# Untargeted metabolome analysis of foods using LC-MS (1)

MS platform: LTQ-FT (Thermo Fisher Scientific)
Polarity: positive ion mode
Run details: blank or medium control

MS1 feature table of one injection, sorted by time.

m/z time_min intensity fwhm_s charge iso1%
199.988 57.00 3.8e3 10 - -
227.983 57.03 2.6e3 8 - -
1156.816 57.06 3.1e3 34 - -
424.942 57.06 3.1e3 37 - -
1075.667 57.09 4.8e3 10 - -
552.420 57.13 4.8e3 31 - -
789.163 57.13 4.4e3 29 - -
394.590 57.13 3.4e3 23 - -
920.683 57.13 2.7e3 20 - -
460.352 57.13 2.6e3 31 - -
987.773 57.20 2.8e3 15 - -
394.584 57.23 3.9e3 39 - -
424.936 57.23 3.6e3 37 - -
986.196 57.27 5.0e3 13 - -
1075.847 57.27 4.0e3 11 - -
986.359 57.30 4.5e3 21 - -
1077.120 57.30 3.6e3 30 - -
613.818 57.30 2.9e3 15 - -
1183.432 57.30 2.9e3 35 - -
690.541 57.30 2.8e3 17 - -
392.287 57.38 3.8e3 59 - -
1104.797 57.38 2.6e3 17 - -
1380.974 57.41 3.4e3 17 - -
690.499 57.45 5.0e3 11 - -
552.395 57.45 2.5e3 8 - -
1104.832 57.55 2.6e3 16 - -
378.248 57.59 3.6e3 51 - -
394.598 57.59 2.6e3 24 - -
552.443 57.65 4.6e3 24 - -
502.223 57.65 2.6e3 22 - -
1076.123 57.69 3.0e3 37 - -
552.435 57.72 4.8e3 12 - -
1075.758 57.72 3.8e3 8 - -
424.953 57.72 3.7e3 15 - -
920.707 57.72 3.1e3 20 - -
789.186 57.75 4.8e3 28 - -
394.602 57.75 3.9e3 32 - -
460.367 57.75 3.1e3 13 - -
394.607 57.78 3.8e3 15 - -
1075.663 57.81 2.6e3 23 - -
1104.853 57.81 2.6e3 16 - -
249.206 57.88 3.6e3 19 - -
392.287 57.88 3.3e3 33 - -
394.593 57.91 3.7e3 29 - -
986.526 57.91 2.9e3 15 - -
1315.149 57.91 2.6e3 15 - -
690.518 57.94 6.0e3 14 - -
552.418 57.94 4.4e3 14 - -
378.248 57.94 3.4e3 8 - -
986.442 57.94 3.3e3 10 1 48
789.156 57.97 4.5e3 8 - -
266.232 58.01 2.7e3 19 - -
1077.482 58.01 2.5e3 27 - -
1185.132 58.04 3.1e3 14 - -
910.253 58.04 2.5e3 14 - -
613.827 58.07 6.1e3 10 - -
552.446 58.10 3.8e3 10 - -
424.962 58.10 3.0e3 10 - -
986.024 58.10 2.9e3 15 - -
1075.660 58.10 2.6e3 11 - -
986.106 58.20 2.7e3 23 2 71
394.587 58.23 3.9e3 8 - -
460.349 58.26 3.1e3 18 - -
552.437 58.29 4.5e3 23 - -
394.600 58.29 3.8e3 37 - -
424.955 58.29 3.4e3 15 - -
1076.030 58.29 2.7e3 12 - -
987.441 58.36 2.6e3 12 - -
910.410 58.39 3.4e3 16 - -
502.207 58.39 3.0e3 49 - -
1104.820 58.42 2.7e3 14 - -
1183.330 58.42 2.6e3 31 - -
690.515 58.46 4.0e3 20 - -
552.421 58.49 4.4e3 16 - -
249.206 58.49 3.2e3 43 - -
1077.300 58.49 2.6e3 22 - -
986.360 58.52 3.3e3 29 - -
987.778 58.55 2.8e3 8 - -
424.945 58.59 4.2e3 61 - -
460.357 58.59 3.2e3 64 - -
392.287 58.62 3.8e3 71 - -
920.700 58.62 3.0e3 22 - -
1156.814 58.68 2.6e3 12 - -
266.232 58.68 2.6e3 14 - -
910.714 58.68 2.5e3 14 - -
613.779 58.75 5.9e3 12 - -
789.144 58.75 4.6e3 18 - -
424.933 58.75 3.2e3 16 - -
249.206 58.78 3.2e3 18 - -
613.787 58.81 4.6e3 12 - -
1314.701 58.81 2.8e3 45 - -
1315.033 58.81 2.7e3 8 - -
690.545 58.85 4.2e3 22 - -
325.210 58.85 2.7e3 20 - -
552.428 58.88 5.0e3 16 - -
986.194 58.88 4.6e3 18 - -
394.594 58.88 4.0e3 39 - -
1381.014 58.88 3.6e3 37 - -
249.206 58.92 3.4e3 38 - -
613.822 58.95 4.1e3 18 - -
422.256 58.95 2.5e3 112 - -
986.110 59.01 3.7e3 26 - -
1077.486 59.01 3.0e3 12 - -
552.388 59.05 3.1e3 20 - -
613.800 59.11 5.8e3 8 - -
552.402 59.14 3.7e3 17 - -
394.576 59.14 3.0e3 28 - -
502.185 59.14 2.5e3 40 - -
690.498 59.17 5.7e3 10 - -
613.778 59.17 5.6e3 26 - -
690.477 59.17 4.8e3 8 - -
789.138 59.17 4.2e3 12 - -
424.924 59.17 3.3e3 18 - -
986.358 59.17 3.1e3 14 - -
360.238 59.17 3.0e3 79 - -
424.934 59.24 3.4e3 20 - -
1380.956 59.24 3.3e3 18 - -
394.581 59.24 3.3e3 10 - -
502.191 59.24 2.6e3 10 - -
460.339 59.24 2.5e3 34 - -
1075.936 59.27 2.6e3 10 - -
1380.988 59.31 3.8e3 12 - -
198.185 59.31 3.7e3 160 - -
424.939 59.34 4.6e3 34 - -
986.024 59.34 2.9e3 34 - -
789.160 59.38 5.0e3 51 - -
1104.803 59.38 2.6e3 49 - -
394.579 59.45 3.0e3 12 - -
552.407 59.48 3.9e3 12 - -
424.927 59.48 3.2e3 64 - -
1076.029 59.48 2.5e3 53 - -
789.124 59.51 4.5e3 10 - -
394.569 59.51 3.3e3 10 - -
424.932 59.54 3.3e3 16 - -
1075.665 59.54 3.3e3 20 - -
392.287 59.57 3.7e3 23 - -
552.417 59.57 3.6e3 31 - -
440.267 59.57 3.1e3 110 - -
552.434 59.64 3.5e3 10 - -
266.232 59.64 2.6e3 53 - -
789.175 59.68 5.1e3 12 - -
920.697 59.68 3.0e3 12 - -
552.426 59.71 4.3e3 10 - -
424.945 59.71 3.3e3 14 - -
460.359 59.71 2.5e3 12 - -
1075.848 59.74 3.3e3 22 - -
552.388 59.77 3.0e3 17 - -
424.919 59.77 2.9e3 14 - -
394.570 59.77 2.8e3 19 - -
360.238 59.84 2.9e3 25 - -
789.146 59.90 4.9e3 46 - -
394.580 59.90 3.1e3 17 - -
460.345 59.90 2.7e3 32 - -
552.410 59.93 4.3e3 13 - -
424.932 59.93 3.1e3 19 - -
613.783 59.97 5.6e3 27 - -
396.259 59.97 2.6e3 27 - -
1075.757 60.00 2.8e3 14 - -
394.575 60.03 3.1e3 25 - -
422.256 60.06 3.1e3 174 - -
552.425 60.09 4.6e3 15 - -
424.943 60.09 4.2e3 29 - -
394.590 60.09 3.7e3 21 - -
1380.987 60.09 3.3e3 23 - -
613.776 60.12 4.6e3 15 - -
502.199 60.15 2.5e3 42 - -
424.937 60.18 3.9e3 15 - -
552.412 60.18 3.8e3 11 - -
394.586 60.18 3.4e3 30 - -
789.157 60.22 4.4e3 25 - -
552.429 60.28 5.2e3 27 - -
789.171 60.28 4.6e3 13 - -
394.595 60.28 4.0e3 12 - -
392.287 60.34 3.7e3 81 - -
910.406 60.41 3.0e3 16 - -
392.227 60.44 3.3e3 43 - -
1075.664 60.44 2.6e3 40 - -
424.957 60.51 3.7e3 29 - -
789.189 60.61 4.8e3 24 - -
392.264 60.61 2.6e3 34 - -
394.604 60.64 2.9e3 16 - -
360.238 60.64 2.7e3 69 - -
460.368 60.64 2.6e3 20 - -
199.988 60.71 2.9e3 12 - -
396.259 60.77 2.5e3 20 - -
357.245 60.77 2.5e3 112 - -
613.788 60.81 4.9e3 10 - -
552.421 60.81 4.2e3 24 - -
986.441 60.81 2.6e3 23 - -
789.179 60.88 4.7e3 25 - -
392.264 60.88 2.9e3 28 - -
552.436 60.91 5.0e3 38 - -
394.599 60.91 3.7e3 11 - -
424.952 60.91 3.6e3 13 - -
249.206 60.91 3.3e3 104 - -
502.213 60.91 2.9e3 11 - -
552.413 60.98 4.6e3 16 - -
394.588 60.98 3.4e3 34 - -
394.589 61.02 3.7e3 28 - -
424.940 61.02 3.5e3 12 - -
